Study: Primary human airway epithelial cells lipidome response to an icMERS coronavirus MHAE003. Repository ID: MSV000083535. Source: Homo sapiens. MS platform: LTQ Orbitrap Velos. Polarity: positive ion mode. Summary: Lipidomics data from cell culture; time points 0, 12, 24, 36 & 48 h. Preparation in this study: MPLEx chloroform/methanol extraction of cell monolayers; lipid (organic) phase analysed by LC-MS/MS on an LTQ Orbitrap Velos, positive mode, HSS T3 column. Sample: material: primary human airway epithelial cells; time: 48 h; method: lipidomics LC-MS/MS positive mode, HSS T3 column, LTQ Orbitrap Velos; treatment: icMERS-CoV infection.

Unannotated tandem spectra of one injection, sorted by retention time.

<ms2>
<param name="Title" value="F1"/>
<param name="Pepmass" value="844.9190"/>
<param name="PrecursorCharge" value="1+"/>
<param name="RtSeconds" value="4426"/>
<mz>532.824 576.942 588.902 590.909 594.946 608.912 659.929 747.130 787.047 827.214 828.233</mz>
<height>13 7 20 13 7 32 8 9 10 100 54</height>
</ms2>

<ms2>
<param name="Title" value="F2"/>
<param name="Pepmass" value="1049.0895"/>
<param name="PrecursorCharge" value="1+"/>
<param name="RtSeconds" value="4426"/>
<mz>95.086 97.101 109.101 113.059 131.070 431.337 517.396 629.523 824.724 879.768 880.774 935.836 936.837 992.895 1049.089</mz>
<height>3 3 3 2 4 3 3 8 2 7 27 12 100 14 19</height>
</ms2>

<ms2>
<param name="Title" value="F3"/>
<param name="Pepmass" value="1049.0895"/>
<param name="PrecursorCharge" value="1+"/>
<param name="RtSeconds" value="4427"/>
<mz>629.741 937.140 948.379 992.410 993.256 1031.364</mz>
<height>3 11 3 12 100 6</height>
</ms2>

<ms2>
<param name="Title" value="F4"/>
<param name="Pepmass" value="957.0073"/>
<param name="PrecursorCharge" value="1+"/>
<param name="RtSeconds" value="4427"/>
<mz>618.043 882.361 897.338 898.302 900.382 901.477 902.214 912.363 913.173 915.305 916.254 922.360 923.256 924.425 925.414 926.254 928.276 929.392 930.326 939.305 940.298 941.278</mz>
<height>3 3 2 2 3 6 7 4 3 2 4 12 6 3 3 4 3 3 4 26 100 46</height>
</ms2>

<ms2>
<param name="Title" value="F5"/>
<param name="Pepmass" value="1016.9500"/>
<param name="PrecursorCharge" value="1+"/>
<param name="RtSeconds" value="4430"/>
<mz>576.719 603.758 604.730 605.737 631.874 632.776 633.752 660.844 661.846 687.859 688.834 689.837 691.950 714.892 715.912 716.894 717.894 718.874 743.884 982.326 999.376 1000.209</mz>
<height>4 15 45 38 5 13 10 11 13 9 20 27 5 5 24 74 100 4 6 5 11 65</height>
</ms2>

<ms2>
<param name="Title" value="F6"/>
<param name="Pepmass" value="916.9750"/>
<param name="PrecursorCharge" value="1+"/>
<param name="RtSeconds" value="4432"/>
<mz>95.085 97.101 109.101 123.117 243.174 267.268 295.299 323.330 538.592 594.654 650.718 898.964 916.981</mz>
<height>3 2 3 3 5 54 6 100 3 9 4 6 57</height>
</ms2>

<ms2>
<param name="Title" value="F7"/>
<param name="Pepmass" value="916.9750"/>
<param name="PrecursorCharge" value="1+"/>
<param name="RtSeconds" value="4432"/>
<mz>538.852 594.835 650.937 843.252 864.152 881.255 882.184 898.283 899.238 900.202</mz>
<height>2 20 13 3 12 4 100 5 15 35</height>
</ms2>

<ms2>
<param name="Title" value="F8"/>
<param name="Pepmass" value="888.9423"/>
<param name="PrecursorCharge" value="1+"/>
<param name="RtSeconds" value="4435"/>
<mz>594.923 854.227 871.127 872.171 873.080</mz>
<height>7 3 11 100 2</height>
</ms2>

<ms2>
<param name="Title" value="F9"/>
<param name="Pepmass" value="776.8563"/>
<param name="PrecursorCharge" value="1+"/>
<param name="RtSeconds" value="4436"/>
<mz>97.101 111.117 184.073 216.231 254.284 268.300 272.294 282.315 296.331 300.326 328.358 338.377 356.388 758.849 776.857</mz>
<height>1 1 3 1 1 4 16 3 7 30 1 1 3 4 100</height>
</ms2>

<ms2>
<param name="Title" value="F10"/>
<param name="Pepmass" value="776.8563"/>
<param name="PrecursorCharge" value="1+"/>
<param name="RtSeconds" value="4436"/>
<mz>594.990 653.004 731.152 758.520 759.172 760.113</mz>
<height>4 3 6 9 49 100</height>
</ms2>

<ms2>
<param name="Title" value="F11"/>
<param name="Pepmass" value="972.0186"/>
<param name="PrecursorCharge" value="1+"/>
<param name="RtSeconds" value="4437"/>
<mz>95.085 97.101 106.925 109.101 111.117 123.117 189.905 200.204 340.239 365.100 382.792 414.201 450.113 503.216 540.444 844.877 914.896 915.867 935.086 944.294 953.008 954.023</mz>
<height>77 68 41 63 49 62 31 32 38 34 39 38 34 35 32 32 61 79 35 36 62 100</height>
</ms2>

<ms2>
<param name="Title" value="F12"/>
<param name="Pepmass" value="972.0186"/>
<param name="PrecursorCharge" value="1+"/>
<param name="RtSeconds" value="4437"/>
<mz>603.811 619.909 688.050 688.929 689.966 715.947 896.437 911.339 912.243 913.306 914.468 915.322 916.207 919.620 926.404 936.353 937.307 938.373 941.383 953.327 954.336 955.298</mz>
<height>5 3 3 7 8 6 2 4 4 3 4 12 10 3 3 18 9 4 3 29 74 100</height>
</ms2>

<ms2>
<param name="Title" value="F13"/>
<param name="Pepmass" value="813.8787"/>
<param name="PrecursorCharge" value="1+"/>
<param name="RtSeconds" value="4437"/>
<mz>184.023 505.757 519.752 533.726 547.671 561.845 575.787 589.840 603.796 617.889 631.963 645.953 659.925 673.943 687.956 702.033 716.030 730.057 744.054 755.971 758.073 796.053</mz>
<height>10 8 9 9 11 9 8 8 10 12 14 10 10 12 10 10 11 15 9 7 11 100</height>
</ms2>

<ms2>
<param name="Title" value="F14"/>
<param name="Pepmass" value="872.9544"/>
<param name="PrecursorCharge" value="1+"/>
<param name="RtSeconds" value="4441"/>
<mz>550.824 560.950 589.004 606.987 636.954 688.008 775.191 813.155 814.190 815.222 816.129 817.186 823.286 831.220 837.240 838.224 841.242 843.070 845.290 854.225 855.200 856.182</mz>
<height>4 4 6 4 39 8 11 5 8 16 11 10 6 7 9 21 5 4 5 18 100 56</height>
</ms2>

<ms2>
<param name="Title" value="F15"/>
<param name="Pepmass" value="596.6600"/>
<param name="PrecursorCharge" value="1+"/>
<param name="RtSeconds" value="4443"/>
<mz>442.725 577.854 578.763</mz>
<height>29 89 100</height>
</ms2>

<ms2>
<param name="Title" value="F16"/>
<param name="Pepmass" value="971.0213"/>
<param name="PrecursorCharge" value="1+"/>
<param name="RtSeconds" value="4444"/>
<mz>687.912 713.854 896.263 897.265 911.251 913.369 914.181 915.182 925.132 935.348 936.254 939.353 943.412 952.295 953.282 954.235 955.191</mz>
<height>22 6 2 4 4 5 21 23 3 8 15 4 2 20 78 100 2</height>
</ms2>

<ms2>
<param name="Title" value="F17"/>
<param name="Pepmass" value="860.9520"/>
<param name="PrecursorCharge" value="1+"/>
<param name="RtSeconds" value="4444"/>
<mz>370.652 522.822 548.848 576.914 577.833 578.902 592.900 604.856 605.823 651.035 826.084 842.382 843.264 844.212</mz>
<height>4 4 10 8 8 5 5 6 4 6 4 15 100 87</height>
</ms2>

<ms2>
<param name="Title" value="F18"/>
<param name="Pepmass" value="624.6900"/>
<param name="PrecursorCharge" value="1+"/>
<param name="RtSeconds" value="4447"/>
<mz>109.101 109.997 157.177 160.061 175.159 183.104 229.170 283.318 296.330 297.339 300.326 301.329 302.332 311.353 329.363 338.379 339.381 340.383 355.377 356.389 368.387 606.672</mz>
<height>19 8 9 8 8 8 10 14 10 13 61 100 33 10 9 42 84 42 14 15 9 14</height>
</ms2>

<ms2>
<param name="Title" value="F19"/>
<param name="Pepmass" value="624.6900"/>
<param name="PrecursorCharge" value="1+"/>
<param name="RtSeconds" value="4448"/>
<mz>295.278 296.774 303.333 356.685 385.679 423.742 465.696 466.724 470.742 493.739 494.800 535.836 536.849 564.681 567.862 568.619 577.892 578.859 579.952 606.034 606.906 607.634</mz>
<height>10 14 16 18 9 7 12 8 6 18 14 18 30 15 9 20 9 10 9 34 100 13</height>
</ms2>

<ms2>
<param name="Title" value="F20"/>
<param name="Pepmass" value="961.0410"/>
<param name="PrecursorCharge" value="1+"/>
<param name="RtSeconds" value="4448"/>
<mz>623.005 635.806 661.964 887.338 898.331 899.336 900.380 901.349 903.327 904.270 905.210 908.318 915.432 916.383 917.332 925.311 926.255 927.200 930.401 942.362 943.442 944.290</mz>
<height>3 4 4 3 4 6 14 6 4 3 8 13 4 4 4 10 95 3 4 18 60 100</height>
</ms2>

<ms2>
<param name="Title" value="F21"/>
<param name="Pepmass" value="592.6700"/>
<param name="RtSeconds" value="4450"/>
<mz>338.377 592.674</mz>
<height>1 100</height>
</ms2>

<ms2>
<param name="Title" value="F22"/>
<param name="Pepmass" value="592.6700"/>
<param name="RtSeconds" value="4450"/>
<mz>462.694</mz>
<height>100</height>
</ms2>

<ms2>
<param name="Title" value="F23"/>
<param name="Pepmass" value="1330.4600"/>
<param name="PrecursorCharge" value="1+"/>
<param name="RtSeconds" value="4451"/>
<mz>352.392 353.397 647.729 664.731 665.735 666.739</mz>
<height>3 3 2 51 100 49</height>
</ms2>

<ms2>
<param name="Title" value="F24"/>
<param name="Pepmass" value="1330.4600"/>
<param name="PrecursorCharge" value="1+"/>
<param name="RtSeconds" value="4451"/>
<mz>665.001 665.979 666.947</mz>
<height>60 100 45</height>
</ms2>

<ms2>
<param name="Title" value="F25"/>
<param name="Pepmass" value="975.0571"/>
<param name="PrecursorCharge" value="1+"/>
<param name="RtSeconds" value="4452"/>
<mz>217.201 618.817 649.701 651.815 674.965 675.864 677.797 703.899 899.256 912.235 915.308 917.069 918.342 919.326 920.126 922.288 930.569 939.323 940.318 956.402 957.343 958.260</mz>
<height>4 4 5 10 4 22 11 10 4 4 4 5 4 6 10 16 5 7 74 27 64 100</height>
</ms2>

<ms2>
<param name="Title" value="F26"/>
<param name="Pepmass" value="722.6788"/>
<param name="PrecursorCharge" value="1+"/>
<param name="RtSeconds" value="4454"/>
<mz>338.378 352.393 576.644 604.676 632.706 703.780</mz>
<height>20 11 18 4 100 3</height>
</ms2>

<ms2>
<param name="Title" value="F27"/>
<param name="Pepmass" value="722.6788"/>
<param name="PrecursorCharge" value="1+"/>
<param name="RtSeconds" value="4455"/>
<mz>576.863 605.020 632.926 633.892 663.042 704.128 704.977 705.804</mz>
<height>14 4 100 2 3 7 16 18</height>
</ms2>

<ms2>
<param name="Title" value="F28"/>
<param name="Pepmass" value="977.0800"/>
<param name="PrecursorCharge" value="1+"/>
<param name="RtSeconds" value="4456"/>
<mz>577.768 677.917 704.005 922.157 941.273 942.314 958.543 959.366 960.300</mz>
<height>4 5 4 8 11 11 7 100 7</height>
</ms2>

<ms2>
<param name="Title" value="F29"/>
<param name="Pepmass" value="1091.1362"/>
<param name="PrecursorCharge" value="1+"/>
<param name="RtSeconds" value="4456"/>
<mz>95.086 113.059 131.070 431.330 629.518 806.870 866.753 921.820 922.819 977.878 978.882 1034.938 1073.032 1091.137</mz>
<height>3 3 4 2 8 3 5 5 29 11 100 9 2 15</height>
</ms2>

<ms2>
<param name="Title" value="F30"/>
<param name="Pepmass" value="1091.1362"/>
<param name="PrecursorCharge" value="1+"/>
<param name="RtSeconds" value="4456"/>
<mz>629.750 979.204 990.399 1034.394 1035.270 1036.178 1072.481 1073.393</mz>
<height>5 10 2 10 100 2 3 9</height>
</ms2>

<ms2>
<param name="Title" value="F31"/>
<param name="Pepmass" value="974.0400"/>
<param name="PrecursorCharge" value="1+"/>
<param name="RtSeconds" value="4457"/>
<mz>633.781 648.725 651.126 666.137 673.861 674.949 702.971 718.086 913.225 914.328 916.314 917.263 918.262 921.280 928.388 929.322 938.326 939.361 943.378 955.386 956.345 957.296</mz>
<height>4 6 6 4 4 5 4 4 6 9 6 8 13 6 5 5 17 61 5 51 83 100</height>
</ms2>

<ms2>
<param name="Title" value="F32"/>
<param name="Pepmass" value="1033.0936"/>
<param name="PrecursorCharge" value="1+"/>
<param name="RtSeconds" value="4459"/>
<mz>144.012 173.096 184.073 191.179 204.101 237.255 374.175 427.910 468.333 794.062 906.291 976.868 1015.014</mz>
<height>9 20 100 14 13 8 8 9 10 10 9 33 15</height>
</ms2>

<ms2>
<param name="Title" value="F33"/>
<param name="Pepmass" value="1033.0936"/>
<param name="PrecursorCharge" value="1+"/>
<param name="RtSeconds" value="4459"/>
<mz>569.735 574.878 732.093 898.870 907.350 935.440 959.338 960.423 963.302 970.274 973.092 977.200 978.177 980.390 983.955 990.277 997.277 998.389 1000.167 1005.419 1015.255 1016.172</mz>
<height>6 7 6 6 6 6 8 6 8 11 6 67 12 7 18 8 8 20 30 6 100 53</height>
</ms2>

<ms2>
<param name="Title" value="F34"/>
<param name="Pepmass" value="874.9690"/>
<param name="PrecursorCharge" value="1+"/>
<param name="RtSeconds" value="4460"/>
<mz>184.073 267.268 296.331 324.362 352.393 548.613 561.616 562.628 566.623 576.643 589.648 590.659 594.654 604.676 618.691 619.695 622.686 646.720 855.944 856.955 857.960 874.966</mz>
<height>1 1 3 3 3 2 2 21 2 2 1 18 3 1 17 2 2 3 3 18 2 100</height>
</ms2>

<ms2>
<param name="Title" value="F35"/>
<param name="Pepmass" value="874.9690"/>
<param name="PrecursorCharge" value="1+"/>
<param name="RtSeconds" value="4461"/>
<mz>562.822 575.702 577.719 590.926 603.729 618.887 856.313 857.223 858.194</mz>
<height>14 31 8 14 12 13 17 100 77</height>
</ms2>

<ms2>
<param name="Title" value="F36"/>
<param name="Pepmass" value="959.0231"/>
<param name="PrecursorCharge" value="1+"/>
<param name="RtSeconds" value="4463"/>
<mz>538.829 867.199 886.231 899.332 904.170 907.227 925.246 941.303 942.301 943.305</mz>
<height>3 2 3 2 2 13 100 4 11 36</height>
</ms2>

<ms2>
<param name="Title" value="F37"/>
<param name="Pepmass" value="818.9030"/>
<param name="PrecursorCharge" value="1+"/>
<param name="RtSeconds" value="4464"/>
<mz>184.073 258.279 272.296 282.316 286.308 296.330 300.326 314.340 328.357 338.378 352.394 356.389 506.566 534.599 562.631 590.661 800.896 818.905</mz>
<height>11 1 1 1 1 1 4 1 1 1 1 4 1 1 3 1 3 100</height>
</ms2>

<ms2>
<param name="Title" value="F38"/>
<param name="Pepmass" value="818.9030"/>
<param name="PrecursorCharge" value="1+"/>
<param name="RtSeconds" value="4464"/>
<mz>563.012 633.828 758.941 773.128 801.064 802.104</mz>
<height>6 7 6 7 85 100</height>
</ms2>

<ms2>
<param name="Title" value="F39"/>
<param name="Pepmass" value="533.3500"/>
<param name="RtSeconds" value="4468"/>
<mz>232.072 351.717 365.756 414.417 415.358 416.015 419.735 433.745 455.489 457.785 474.433 487.760 489.165 491.562 498.581 505.553 514.695 515.665 516.524 517.692 528.248</mz>
<height>2 3 2 4 6 5 3 2 2 4 7 4 6 8 6 3 19 100 18 2 5</height>
</ms2>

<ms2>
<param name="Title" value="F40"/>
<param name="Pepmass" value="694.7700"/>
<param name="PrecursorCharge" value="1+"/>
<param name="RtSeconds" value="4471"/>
<mz>352.653 353.670 380.665 381.660 676.096 677.049</mz>
<height>6 6 6 8 100 13</height>
</ms2>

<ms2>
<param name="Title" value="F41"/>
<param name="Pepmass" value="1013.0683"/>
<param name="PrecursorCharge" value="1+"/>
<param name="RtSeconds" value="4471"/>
<mz>491.732 690.037 912.352 936.783 938.153 940.407 944.339 952.289 954.299 955.157 956.244 957.377 958.302 960.415 968.395 972.338 978.347 979.241 984.264 995.537 996.353 997.329</mz>
<height>3 3 2 3 3 2 5 2 10 3 4 3 32 3 5 4 6 9 3 9 100 20</height>
</ms2>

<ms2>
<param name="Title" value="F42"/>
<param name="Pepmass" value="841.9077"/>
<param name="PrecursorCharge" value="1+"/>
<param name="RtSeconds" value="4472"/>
<mz>184.178 519.679 547.853 561.853 589.814 602.093 603.821 617.956 631.964 645.971 659.909 674.042 688.024 702.007 716.070 730.007 758.036 772.067 784.042 786.118 824.103 825.117</mz>
<height>10 9 8 5 10 7 10 6 7 7 6 9 9 11 8 9 9 8 6 9 100 6</height>
</ms2>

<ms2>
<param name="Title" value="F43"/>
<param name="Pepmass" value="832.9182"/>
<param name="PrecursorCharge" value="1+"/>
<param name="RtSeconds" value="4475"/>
<mz>179.098 184.073 185.886 254.283 272.295 277.016 282.317 296.332 296.351 300.326 328.356 338.379 356.387 369.347 397.169 437.486 507.873 511.090 546.878 582.551 814.902 832.919</mz>
<height>2 19 2 2 9 2 5 2 2 31 10 3 16 2 2 2 2 2 2 2 4 100</height>
</ms2>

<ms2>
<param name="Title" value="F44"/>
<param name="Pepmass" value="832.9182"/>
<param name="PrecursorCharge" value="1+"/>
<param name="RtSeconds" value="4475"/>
<mz>281.253 355.215 455.454 503.336 535.925 548.821 564.604 565.289 576.977 596.978 748.110 757.048 773.748 787.097 797.187 797.937 799.128 801.251 803.142 814.414 815.184 816.113</mz>
<height>3 10 4 6 5 3 4 4 5 4 3 4 6 8 5 6 4 5 7 23 79 100</height>
</ms2>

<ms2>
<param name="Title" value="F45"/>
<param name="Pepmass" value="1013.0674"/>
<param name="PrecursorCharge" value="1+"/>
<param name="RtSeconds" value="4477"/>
<mz>673.045 747.228 773.082 899.403 938.354 939.369 953.388 954.351 955.314 956.248 957.367 967.349 969.525 971.291 977.504 978.349 981.406 983.387 994.525 995.399 996.383</mz>
<height>2 2 2 3 2 4 7 3 7 4 39 7 2 5 10 7 4 2 9 100 15</height>
</ms2>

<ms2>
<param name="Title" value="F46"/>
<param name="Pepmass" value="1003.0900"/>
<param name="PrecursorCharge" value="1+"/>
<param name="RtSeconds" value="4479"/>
<mz>184.073 203.143 204.146 206.898 313.072 354.365 727.185 797.214 985.085 1003.084</mz>
<height>12 18 6 4 5 6 5 5 17 100</height>
</ms2>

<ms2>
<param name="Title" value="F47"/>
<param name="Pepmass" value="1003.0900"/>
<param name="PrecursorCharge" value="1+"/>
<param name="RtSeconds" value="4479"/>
<mz>635.120 679.354 681.008 747.103 877.188 891.199 918.267 929.198 932.344 942.768 943.829 944.821 947.135 950.398 958.356 961.421 967.164 968.458 971.237 972.259 985.311 986.384</mz>
<height>4 4 3 3 3 5 3 7 3 4 3 5 13 6 3 7 8 23 4 4 100 32</height>
</ms2>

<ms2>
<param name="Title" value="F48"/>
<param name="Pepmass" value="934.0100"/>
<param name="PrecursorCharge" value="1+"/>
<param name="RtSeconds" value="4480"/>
<mz>201.200 356.661 576.818 577.850 633.036 633.970 803.152 878.286 899.314 915.359 916.328 917.271</mz>
<height>13 3 4 3 3 5 3 4 7 12 30 100</height>
</ms2>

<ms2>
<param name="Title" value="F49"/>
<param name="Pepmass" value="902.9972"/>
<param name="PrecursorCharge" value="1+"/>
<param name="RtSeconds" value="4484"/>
<mz>547.841 575.836 576.933 589.839 590.850 594.923 601.736 603.741 605.742 618.902 629.715 647.958 665.965 666.932 845.103 867.130 868.153 871.353 873.277 884.204 885.322 886.199</mz>
<height>7 4 3 3 4 9 3 41 3 3 3 3 11 30 4 4 4 3 3 17 59 100</height>
</ms2>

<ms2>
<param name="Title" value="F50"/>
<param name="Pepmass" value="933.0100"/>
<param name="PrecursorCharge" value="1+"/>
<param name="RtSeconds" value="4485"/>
<mz>201.220 575.853 576.871 632.947 633.875 898.322 914.382 915.377 916.291</mz>
<height>3 3 7 5 2 5 5 13 100</height>
</ms2>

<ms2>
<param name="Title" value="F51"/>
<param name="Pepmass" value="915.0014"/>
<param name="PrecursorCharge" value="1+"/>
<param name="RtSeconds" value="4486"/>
<mz>536.876 592.839 649.060 679.062 705.018 817.215 831.191 854.933 855.927 857.188 858.131 859.186 865.046 872.301 873.198 879.201 880.201 881.130 883.160 896.325 897.262 898.231</mz>
<height>4 4 3 6 5 10 8 4 5 19 7 9 4 5 7 8 25 4 7 19 100 56</height>
</ms2>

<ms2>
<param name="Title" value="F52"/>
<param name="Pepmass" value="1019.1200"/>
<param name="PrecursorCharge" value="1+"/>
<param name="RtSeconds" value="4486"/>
<mz>157.951 198.980 201.127 202.799 206.810 246.116 347.396 377.210 763.354 962.851</mz>
<height>22 24 27 25 21 20 27 22 29 100</height>
</ms2>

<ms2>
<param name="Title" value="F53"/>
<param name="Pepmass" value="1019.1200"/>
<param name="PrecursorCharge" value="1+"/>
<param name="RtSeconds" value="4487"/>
<mz>662.996 718.006 961.240 963.270 964.167 970.388 983.340 984.413 1001.304 1002.463</mz>
<height>2 3 3 5 14 3 6 6 100 6</height>
</ms2>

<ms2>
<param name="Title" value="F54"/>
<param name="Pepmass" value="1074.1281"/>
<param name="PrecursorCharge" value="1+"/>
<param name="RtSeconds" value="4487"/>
<mz>109.101 121.100 149.132 173.095 215.056 215.106 336.158 369.024 586.693 805.403 855.288 880.027 958.681 1018.904</mz>
<height>59 46 41 78 29 31 29 29 33 29 40 31 37 100</height>
</ms2>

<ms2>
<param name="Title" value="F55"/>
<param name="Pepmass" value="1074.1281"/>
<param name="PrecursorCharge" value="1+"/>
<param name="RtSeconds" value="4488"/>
<mz>691.957 709.906 719.106 737.993 794.064 907.231 998.265 1004.588 1012.385 1016.350 1018.325 1019.286 1022.605 1028.130 1029.806 1030.936 1039.464 1040.463 1043.308 1056.742 1057.463 1058.357</mz>
<height>7 13 9 13 14 7 36 10 25 7 9 53 10 100 9 7 8 43 7 33 92 35</height>
</ms2>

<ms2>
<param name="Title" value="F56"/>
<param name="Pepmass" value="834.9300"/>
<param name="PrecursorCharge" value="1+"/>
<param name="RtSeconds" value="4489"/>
<mz>268.300 272.295 273.298 282.316 296.331 297.335 300.326 301.329 302.332 324.362 325.366 328.357 329.361 330.364 352.393 353.397 356.388 357.392 358.396 815.912 816.917 834.928</mz>
<height>1 7 5 2 4 3 19 14 3 1 1 6 6 1 2 1 5 6 1 3 5 100</height>
</ms2>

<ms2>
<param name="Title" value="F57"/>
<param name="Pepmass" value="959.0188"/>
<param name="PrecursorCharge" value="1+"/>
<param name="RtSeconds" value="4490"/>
<mz>90.100 95.086 97.101 99.081 109.101 111.116 112.938 123.117 126.057 150.830 223.143 243.174 300.325 356.386 367.251 622.679 674.816 758.813 789.015 940.031 941.025 941.978</mz>
<height>28 54 86 43 80 87 27 95 29 28 32 93 37 29 29 54 34 32 28 57 100 30</height>
</ms2>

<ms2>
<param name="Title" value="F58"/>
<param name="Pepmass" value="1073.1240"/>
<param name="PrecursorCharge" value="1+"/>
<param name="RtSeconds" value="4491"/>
<mz>604.808 660.889 661.953 689.040 689.991 715.958 716.963 718.000 745.080 746.073 773.120 774.066 817.330 1010.511 1013.452 1020.549 1037.450 1038.419 1054.625 1055.502 1056.429 1057.268</mz>
<height>17 22 15 39 33 31 78 81 20 13 42 34 13 44 17 16 24 44 26 100 71 13</height>
</ms2>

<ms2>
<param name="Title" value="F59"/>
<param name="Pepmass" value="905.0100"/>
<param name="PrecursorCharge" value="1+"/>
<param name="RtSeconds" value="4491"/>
<mz>124.112 268.301 283.321 296.330 352.394 353.396 576.643 577.646 590.660 591.663 592.669 594.655 595.657 596.660 633.714 646.724 647.725 648.728 650.713 651.723 885.990 886.989</mz>
<height>7 5 5 13 23 14 9 14 47 100 18 17 46 6 6 17 48 8 6 13 69 36</height>
</ms2>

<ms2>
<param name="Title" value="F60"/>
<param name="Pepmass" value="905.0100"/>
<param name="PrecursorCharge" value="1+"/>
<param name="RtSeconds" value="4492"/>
<mz>549.793 577.874 591.933 603.754 604.809 605.808 606.833 607.860 648.239 845.245 846.882 886.225 887.242 888.257</mz>
<height>5 6 7 14 10 35 5 5 5 5 5 28 67 100</height>
</ms2>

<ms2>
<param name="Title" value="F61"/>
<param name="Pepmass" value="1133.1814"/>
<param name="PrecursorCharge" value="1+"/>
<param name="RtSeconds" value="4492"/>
<mz>102.075 107.978 145.986 246.971 283.114 289.157 310.370 314.746 363.424 379.433 447.059 473.415 629.519 761.290 859.886 1020.928 1076.987 1082.810 1133.179</mz>
<height>3 3 3 3 3 3 3 4 4 3 4 4 11 3 4 26 21 4 100</height>
</ms2>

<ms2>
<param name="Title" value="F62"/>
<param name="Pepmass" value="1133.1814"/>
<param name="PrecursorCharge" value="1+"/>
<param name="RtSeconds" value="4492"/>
<mz>629.651 1021.247 1076.418 1077.277 1115.368</mz>
<height>4 7 11 100 9</height>
</ms2>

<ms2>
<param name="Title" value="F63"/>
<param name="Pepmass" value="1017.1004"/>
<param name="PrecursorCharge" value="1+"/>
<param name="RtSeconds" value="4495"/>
<mz>356.667 606.894 639.855 685.937 718.051 749.937 846.011 876.230 941.381 947.252 956.844 958.315 959.281 961.380 962.191 981.102 982.351 987.116 989.412 998.708 999.403 1000.322</mz>
<height>5 8 4 5 5 5 4 5 8 6 11 4 5 10 11 13 52 9 5 19 97 100</height>
</ms2>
